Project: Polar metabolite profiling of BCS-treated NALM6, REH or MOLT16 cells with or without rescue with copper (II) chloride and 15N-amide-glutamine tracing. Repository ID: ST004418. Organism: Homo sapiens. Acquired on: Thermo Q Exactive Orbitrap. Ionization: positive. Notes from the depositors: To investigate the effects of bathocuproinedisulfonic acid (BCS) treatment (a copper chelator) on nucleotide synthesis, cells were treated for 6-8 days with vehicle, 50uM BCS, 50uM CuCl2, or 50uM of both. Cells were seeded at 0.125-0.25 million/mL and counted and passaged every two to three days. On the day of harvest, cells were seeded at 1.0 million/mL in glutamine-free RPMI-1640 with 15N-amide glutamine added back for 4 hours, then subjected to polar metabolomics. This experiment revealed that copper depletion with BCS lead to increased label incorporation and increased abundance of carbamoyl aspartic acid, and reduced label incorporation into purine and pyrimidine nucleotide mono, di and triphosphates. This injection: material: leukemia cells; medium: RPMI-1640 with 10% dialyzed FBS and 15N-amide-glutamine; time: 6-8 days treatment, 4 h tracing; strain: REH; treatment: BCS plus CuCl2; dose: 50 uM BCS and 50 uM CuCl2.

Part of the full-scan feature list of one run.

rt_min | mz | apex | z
14.06 | 779.422 | 6.8e4 | -
14.06 | 714.472 | 6.7e4 | 3
14.08 | 154.124 | 2.3e5 | -
14.08 | 84.081 | 7.0e4 | -
14.11 | 129.102 | 1.4e5 | -
14.11 | 136.100 | 1.2e5 | -
14.11 | 90.095 | 1.2e5 | -
14.11 | 154.130 | 8.4e4 | -
14.14 | 158.173 | 1.0e5 | -
14.16 | 120.066 | 4.5e5 | -
14.16 | 199.091 | 1.5e5 | -
14.16 | 177.109 | 1.2e5 | -
14.26 | 88.076 | 6.3e5 | 1
14.26 | 507.055 | 7.8e4 | -
14.42 | 70.065 | 1.2e5 | -
14.44 | 175.110 | 2.3e5 | -
14.47 | 101.071 | 4.2e5 | -
14.49 | 185.118 | 9.7e4 | -
14.52 | 366.065 | 2.0e5 | -
14.52 | 175.182 | 1.1e5 | -
14.52 | 144.139 | 6.9e4 | -
14.54 | 175.107 | 1.5e5 | -
14.54 | 371.020 | 1.2e5 | -
14.57 | 128.954 | 6.5e5 | -
14.59 | 175.125 | 2.2e5 | -
14.62 | 158.093 | 6.9e5 | 1
14.62 | 88.076 | 6.3e5 | -
14.62 | 130.098 | 6.2e5 | 1
14.62 | 219.083 | 3.4e5 | -
14.62 | 184.181 | 1.7e5 | -
14.62 | 175.058 | 1.6e5 | -
14.62 | 157.109 | 9.4e4 | -
14.62 | 235.056 | 7.5e4 | -
14.62 | 175.135 | 6.7e4 | -
14.62 | 391.051 | 6.7e4 | -
14.64 | 197.101 | 7.9e5 | 1
14.64 | 184.130 | 3.7e5 | -
14.64 | 70.065 | 3.3e5 | -
14.64 | 116.071 | 2.5e5 | -
14.64 | 138.106 | 2.3e5 | -
14.64 | 185.136 | 1.6e5 | -
14.64 | 251.185 | 1.2e5 | -
14.64 | 187.132 | 1.1e5 | -
14.64 | 710.503 | 9.5e4 | -
14.64 | 179.091 | 9.0e4 | -
14.64 | 122.085 | 6.8e4 | -
14.67 | 238.115 | 9.1e4 | -
14.67 | 213.075 | 7.2e4 | -
14.69 | 175.111 | 4.2e5 | -
14.69 | 175.113 | 4.1e5 | -
14.69 | 207.109 | 2.8e5 | -
14.69 | 167.104 | 2.3e5 | -
14.69 | 309.226 | 1.3e5 | -
14.69 | 253.096 | 1.3e5 | -
14.69 | 75.076 | 1.2e5 | -
14.69 | 621.565 | 7.8e4 | -
14.72 | 229.091 | 1.4e5 | -
14.74 | 111.092 | 3.2e5 | -
14.74 | 175.130 | 1.5e5 | -
14.74 | 185.137 | 1.4e5 | -
14.74 | 186.134 | 1.1e5 | -
14.74 | 172.141 | 7.4e4 | -
14.77 | 139.123 | 4.9e5 | -
14.77 | 175.127 | 3.3e5 | -
14.77 | 198.149 | 8.6e4 | -
14.79 | 175.180 | 1.7e5 | -
14.79 | 75.076 | 8.8e4 | -
14.82 | 143.155 | 8.3e4 | -
14.87 | 543.048 | 8.6e4 | 1
14.90 | 521.065 | 2.6e5 | 1
14.92 | 710.503 | 8.3e4 | -
14.95 | 102.055 | 4.7e5 | -
14.95 | 182.166 | 7.5e4 | -
15.13 | 128.954 | 8.0e5 | -
15.13 | 159.077 | 9.5e4 | -
15.36 | 218.186 | 7.3e5 | 1
15.49 | 403.043 | 8.8e4 | -
15.49 | 391.959 | 7.5e4 | -
15.85 | 456.938 | 3.9e5 | 1
15.85 | 429.999 | 2.6e5 | 1
15.85 | 434.955 | 1.7e5 | -
15.85 | 450.930 | 7.2e4 | -
15.85 | 472.911 | 7.0e4 | -
15.87 | 478.919 | 9.4e4 | -
16.05 | 116.046 | 6.7e4 | -
16.13 | 709.787 | 7.1e4 | -
16.18 | 207.098 | 1.2e5 | -
16.39 | 322.909 | 1.3e5 | -
16.44 | 798.994 | 2.0e5 | 1
16.44 | 803.950 | 8.0e4 | 1
16.49 | 206.114 | 1.4e5 | -
16.54 | 236.124 | 2.9e5 | 1
16.57 | 315.173 | 1.7e5 | -
16.69 | 382.875 | 9.1e4 | -
16.69 | 89.071 | 9.0e4 | -
16.69 | 230.175 | 7.9e4 | -
16.82 | 276.195 | 1.6e5 | -
16.82 | 289.247 | 1.6e5 | -
16.85 | 172.134 | 2.6e5 | -
16.93 | 244.190 | 7.2e5 | -
17.03 | 304.898 | 1.1e5 | -
17.08 | 396.914 | 1.0e5 | -
17.13 | 88.076 | 6.8e5 | -
17.26 | 115.123 | 1.6e5 | -
17.31 | 177.087 | 1.4e5 | -
17.34 | 155.107 | 7.0e4 | -
17.36 | 113.108 | 3.9e5 | -
17.36 | 159.149 | 7.5e4 | -
17.39 | 256.983 | 8.3e4 | -
17.44 | 164.103 | 3.1e5 | -
17.47 | 351.936 | 2.1e5 | -
17.47 | 278.902 | 9.2e4 | -
17.47 | 311.944 | 8.8e4 | -
17.47 | 346.981 | 7.2e4 | -
17.49 | 274.993 | 1.2e5 | -
17.49 | 145.061 | 7.6e4 | -
17.54 | 221.017 | 9.4e4 | -
17.54 | 180.045 | 7.7e4 | -
17.62 | 244.932 | 1.0e5 | -
17.65 | 400.886 | 1.2e5 | -
17.65 | 280.983 | 7.6e4 | -
17.67 | 122.006 | 8.4e4 | -
17.80 | 378.899 | 1.0e5 | -
17.85 | 375.936 | 1.9e5 | -
17.88 | 452.880 | 1.5e5 | -
17.88 | 140.959 | 7.8e4 | -
17.93 | 302.242 | 9.2e4 | -
17.96 | 297.959 | 1.6e5 | -
17.96 | 218.936 | 7.2e4 | -
18.06 | 273.959 | 1.0e5 | -
18.14 | 135.077 | 1.4e5 | -
18.14 | 97.991 | 7.7e4 | -
18.16 | 440.942 | 1.3e5 | -
18.24 | 119.040 | 8.5e4 | -
18.27 | 161.050 | 1.2e5 | -
18.29 | 344.891 | 7.3e4 | -
18.40 | 197.017 | 1.7e5 | -
18.42 | 198.001 | 9.6e4 | -
18.47 | 374.902 | 3.5e5 | -
18.50 | 418.892 | 8.3e4 | 1
18.55 | 438.840 | 1.1e5 | -
18.58 | 422.866 | 9.4e4 | -
18.60 | 143.040 | 3.1e5 | -
18.60 | 186.944 | 3.1e5 | 1
18.60 | 296.925 | 2.0e5 | -
18.60 | 164.930 | 6.9e4 | -
18.63 | 362.897 | 1.1e5 | -
18.63 | 202.934 | 8.8e4 | -
18.63 | 266.914 | 8.6e4 | -
18.65 | 226.937 | 2.2e5 | 1
18.65 | 218.949 | 9.9e4 | -
18.65 | 268.893 | 9.6e4 | -
18.65 | 202.069 | 7.9e4 | -
18.68 | 398.871 | 1.4e5 | -
18.68 | 570.808 | 9.4e4 | -
18.68 | 396.847 | 7.7e4 | -
18.78 | 594.801 | 9.9e4 | -
18.83 | 234.077 | 1.5e5 | -
18.83 | 147.169 | 1.2e5 | -
18.83 | 217.104 | 1.2e5 | -
18.83 | 250.177 | 9.1e4 | -
18.85 | 141.139 | 1.4e5 | -
18.85 | 484.842 | 1.2e5 | -
18.85 | 88.022 | 1.1e5 | -
18.85 | 135.102 | 7.0e4 | -
18.88 | 84.963 | 3.7e5 | -
18.88 | 438.832 | 1.3e5 | -
18.88 | 941.713 | 1.1e5 | -
18.88 | 75.100 | 9.5e4 | -
18.90 | 131.086 | 5.4e5 | -
18.90 | 332.868 | 3.0e5 | -
18.90 | 286.927 | 2.5e5 | -
18.90 | 179.064 | 1.9e5 | -
18.93 | 75.200 | 2.2e5 | -
18.95 | 234.928 | 6.4e5 | -
18.95 | 128.963 | 5.5e5 | -
18.95 | 466.853 | 4.7e5 | -
18.95 | 827.740 | 2.1e5 | -
18.95 | 215.125 | 2.0e5 | -
18.95 | 288.195 | 1.9e5 | -
18.95 | 73.196 | 1.6e5 | -
18.95 | 169.004 | 1.4e5 | -
18.98 | 455.864 | 2.7e5 | -
18.98 | 484.895 | 2.7e5 | -
18.98 | 678.764 | 2.5e5 | -
18.98 | 292.907 | 2.4e5 | -
18.98 | 163.112 | 1.9e5 | -
18.98 | 82.089 | 1.8e5 | -
18.98 | 70.754 | 1.8e5 | -
18.98 | 208.932 | 1.7e5 | -
19.00 | 917.764 | 7.6e5 | -
19.00 | 939.747 | 5.1e5 | -
19.00 | 855.759 | 4.9e5 | -
19.00 | 697.317 | 4.1e5 | -
19.00 | 854.287 | 3.9e5 | -
19.00 | 266.172 | 3.6e5 | -
19.00 | 70.315 | 2.9e5 | -
19.00 | 317.915 | 2.9e5 | -
19.00 | 418.960 | 2.8e5 | -
19.00 | 447.346 | 2.5e5 | -
19.00 | 719.300 | 2.3e5 | -
19.00 | 77.642 | 2.2e5 | -
19.00 | 88.978 | 1.7e5 | -
19.02 | 677.809 | 7.3e5 | -
19.02 | 169.950 | 6.7e5 | -
19.02 | 802.779 | 6.3e5 | -
19.02 | 866.753 | 6.0e5 | -
19.02 | 340.902 | 5.4e5 | -
19.02 | 128.966 | 4.7e5 | -
19.02 | 663.846 | 4.4e5 | -
19.02 | 625.784 | 4.0e5 | -
19.02 | 128.942 | 3.9e5 | -
19.02 | 888.735 | 3.8e5 | -
19.02 | 991.757 | 3.6e5 | -
19.02 | 666.320 | 3.5e5 | -
19.02 | 896.280 | 3.1e5 | -
19.02 | 235.012 | 3.0e5 | -
19.02 | 624.327 | 2.8e5 | -
19.02 | 275.028 | 2.8e5 | -
19.02 | 635.318 | 2.6e5 | -
19.02 | 226.905 | 2.3e5 | -
19.02 | 793.762 | 2.1e5 | -
19.02 | 72.081 | 1.6e5 | -
19.02 | 98.309 | 1.5e5 | -
19.02 | 86.974 | 1.4e5 | -
19.05 | 875.770 | 7.7e5 | -
19.05 | 959.752 | 7.6e5 | -
19.05 | 128.944 | 7.1e5 | -
19.05 | 932.701 | 6.3e5 | -
19.05 | 865.280 | 5.6e5 | -
19.05 | 128.938 | 5.6e5 | -
19.05 | 886.760 | 5.2e5 | -
19.05 | 908.744 | 5.1e5 | -
19.05 | 740.782 | 4.6e5 | -
19.05 | 813.771 | 4.1e5 | -
19.05 | 709.779 | 4.1e5 | -
19.05 | 128.971 | 4.0e5 | -
19.05 | 644.337 | 3.5e5 | -
19.05 | 104.008 | 3.2e5 | -
19.05 | 677.306 | 3.1e5 | -
19.05 | 316.919 | 2.9e5 | -
19.05 | 824.763 | 2.5e5 | -
19.05 | 91.420 | 1.9e5 | -
19.05 | 100.752 | 1.8e5 | -
19.07 | 946.787 | 8.2e5 | -
19.07 | 590.856 | 7.4e5 | -
19.07 | 656.800 | 6.9e5 | -
19.07 | 477.846 | 6.3e5 | -
19.07 | 728.319 | 6.2e5 | 2
19.07 | 897.753 | 6.1e5 | -
19.07 | 770.307 | 5.0e5 | -
19.07 | 938.277 | 4.6e5 | -
19.07 | 717.327 | 4.2e5 | -
19.07 | 655.329 | 4.2e5 | -
19.07 | 812.300 | 4.0e5 | -
19.07 | 739.310 | 3.9e5 | 2
19.07 | 801.309 | 3.8e5 | -
19.07 | 708.309 | 3.5e5 | -
19.07 | 398.839 | 3.5e5 | -
19.07 | 907.273 | 3.4e5 | -
19.07 | 358.879 | 3.3e5 | -
19.07 | 79.647 | 3.2e5 | -
19.07 | 675.335 | 3.2e5 | -
19.07 | 759.316 | 3.1e5 | -
19.07 | 311.218 | 3.0e5 | -
19.07 | 75.200 | 3.0e5 | -
19.07 | 70.754 | 2.5e5 | -
19.07 | 105.042 | 2.3e5 | -
19.07 | 73.196 | 2.0e5 | -
19.07 | 378.878 | 1.9e5 | -
19.07 | 77.204 | 1.7e5 | -
19.07 | 85.219 | 1.7e5 | -
19.07 | 84.532 | 1.3e5 | -
19.10 | 561.827 | 7.7e5 | -
19.10 | 979.763 | 7.3e5 | -
19.10 | 571.849 | 7.1e5 | 1
19.10 | 687.797 | 6.2e5 | -
19.10 | 398.883 | 4.8e5 | -
19.10 | 747.827 | 4.3e5 | -
19.10 | 82.026 | 3.9e5 | -
19.10 | 870.696 | 3.7e5 | -
19.10 | 72.758 | 3.6e5 | -
19.10 | 70.315 | 3.4e5 | -
19.10 | 781.298 | 3.2e5 | -
19.10 | 209.973 | 2.5e5 | -
19.10 | 82.089 | 2.1e5 | -
19.10 | 294.872 | 2.0e5 | -
19.10 | 846.741 | 1.9e5 | -
19.10 | 107.641 | 1.6e5 | -
19.10 | 80.085 | 1.3e5 | -
19.12 | 645.808 | 7.6e5 | -
19.12 | 292.875 | 7.2e5 | -
19.12 | 413.859 | 6.6e5 | -
19.12 | 729.790 | 6.5e5 | -
19.12 | 848.712 | 5.4e5 | -
19.12 | 910.718 | 5.2e5 | -
19.12 | 667.791 | 4.2e5 | -
19.12 | 686.325 | 4.2e5 | -
19.12 | 823.292 | 3.6e5 | -
19.12 | 106.972 | 3.4e5 | -
19.12 | 678.809 | 3.4e5 | -
19.12 | 625.800 | 3.3e5 | -
19.12 | 88.978 | 2.1e5 | -
19.12 | 72.757 | 1.9e5 | -
19.12 | 79.646 | 1.7e5 | -
19.14 | 603.820 | 8.6e5 | -
19.14 | 519.839 | 8.1e5 | -
19.14 | 926.784 | 8.0e5 | -
19.14 | 497.855 | 6.7e5 | -
19.14 | 528.856 | 6.7e5 | -
19.14 | 274.922 | 5.5e5 | -
19.14 | 583.809 | 5.4e5 | -
19.14 | 442.900 | 5.3e5 | -
19.14 | 466.855 | 5.1e5 | -
19.14 | 705.834 | 4.7e5 | -
19.14 | 695.846 | 4.3e5 | -
19.14 | 970.741 | 4.1e5 | -
19.14 | 949.262 | 4.1e5 | 2
19.14 | 393.862 | 3.6e5 | -
19.14 | 750.296 | 2.5e5 | -
19.14 | 660.777 | 2.5e5 | -
19.14 | 422.884 | 2.2e5 | -
19.14 | 789.815 | 2.1e5 | -
19.14 | 70.754 | 2.0e5 | -
19.14 | 938.776 | 1.7e5 | -
19.14 | 553.313 | 1.7e5 | -
19.14 | 615.309 | 1.5e5 | -
19.17 | 559.854 | 7.0e5 | -
19.17 | 954.679 | 5.9e5 | -
19.17 | 84.964 | 5.5e5 | -
19.17 | 721.774 | 3.5e5 | -
19.17 | 274.889 | 3.4e5 | -
19.17 | 613.336 | 3.4e5 | -
19.17 | 169.980 | 3.3e5 | -
19.17 | 602.348 | 3.1e5 | 2
19.17 | 762.759 | 2.8e5 | -
19.17 | 235.015 | 2.7e5 | -
19.17 | 466.886 | 2.7e5 | -
19.17 | 526.831 | 2.7e5 | -
19.17 | 413.265 | 2.7e5 | -
19.17 | 793.762 | 2.6e5 | -
19.17 | 976.662 | 2.6e5 | -
19.17 | 209.942 | 2.0e5 | -
19.19 | 896.282 | 2.8e5 | 2
19.19 | 751.768 | 2.5e5 | -
19.19 | 805.757 | 2.4e5 | -
19.19 | 885.290 | 2.1e5 | -
19.19 | 398.871 | 1.3e5 | -
19.22 | 572.805 | 4.3e5 | -
19.22 | 845.267 | 2.0e5 | -
19.22 | 484.843 | 1.6e5 | -
19.22 | 444.850 | 1.1e5 | -
19.22 | 100.752 | 9.8e4 | -
19.24 | 119.086 | 5.3e5 | -
19.24 | 170.950 | 5.1e5 | -
19.24 | 678.763 | 3.5e5 | -
19.24 | 101.071 | 2.5e5 | -
19.24 | 288.195 | 2.4e5 | -
19.24 | 250.948 | 2.1e5 | -
19.24 | 292.907 | 2.1e5 | -
19.24 | 425.286 | 1.9e5 | -
19.24 | 908.779 | 1.5e5 | -
19.26 | 273.167 | 1.5e5 | -
19.26 | 941.714 | 1.5e5 | -
19.26 | 248.931 | 1.4e5 | -
19.26 | 199.145 | 1.3e5 | -
19.26 | 418.870 | 1.2e5 | -
19.29 | 135.081 | 7.0e5 | -
19.29 | 203.223 | 2.2e5 | -
19.29 | 215.223 | 1.8e5 | -
19.29 | 280.135 | 1.7e5 | -
19.29 | 206.943 | 1.3e5 | -
19.31 | 128.916 | 8.5e5 | -
19.31 | 261.130 | 1.6e5 | -
19.31 | 312.906 | 1.5e5 | -
19.31 | 331.208 | 1.2e5 | -
19.31 | 440.942 | 1.1e5 | -
19.34 | 175.090 | 9.9e4 | -
19.34 | 352.899 | 9.5e4 | -
19.34 | 242.175 | 9.2e4 | -
19.34 | 218.186 | 7.5e4 | -
19.36 | 226.937 | 2.4e5 | -
19.36 | 83.060 | 1.9e5 | -
19.36 | 179.064 | 1.7e5 | -
19.36 | 228.232 | 8.9e4 | -
19.39 | 189.197 | 1.2e5 | -
19.39 | 173.201 | 1.0e5 | -
19.39 | 143.154 | 8.5e4 | -
19.41 | 140.972 | 4.8e5 | -
19.41 | 163.112 | 1.7e5 | -
19.43 | 180.964 | 4.7e5 | -
19.43 | 234.930 | 3.3e5 | -
19.43 | 170.097 | 1.6e5 | -
19.43 | 433.330 | 9.9e4 | -
19.43 | 136.084 | 7.3e4 | -
19.46 | 123.056 | 1.8e5 | -
19.46 | 89.107 | 1.1e5 | -
19.46 | 205.086 | 6.7e4 | -
19.48 | 228.195 | 2.1e5 | -
19.48 | 213.160 | 1.4e5 | -
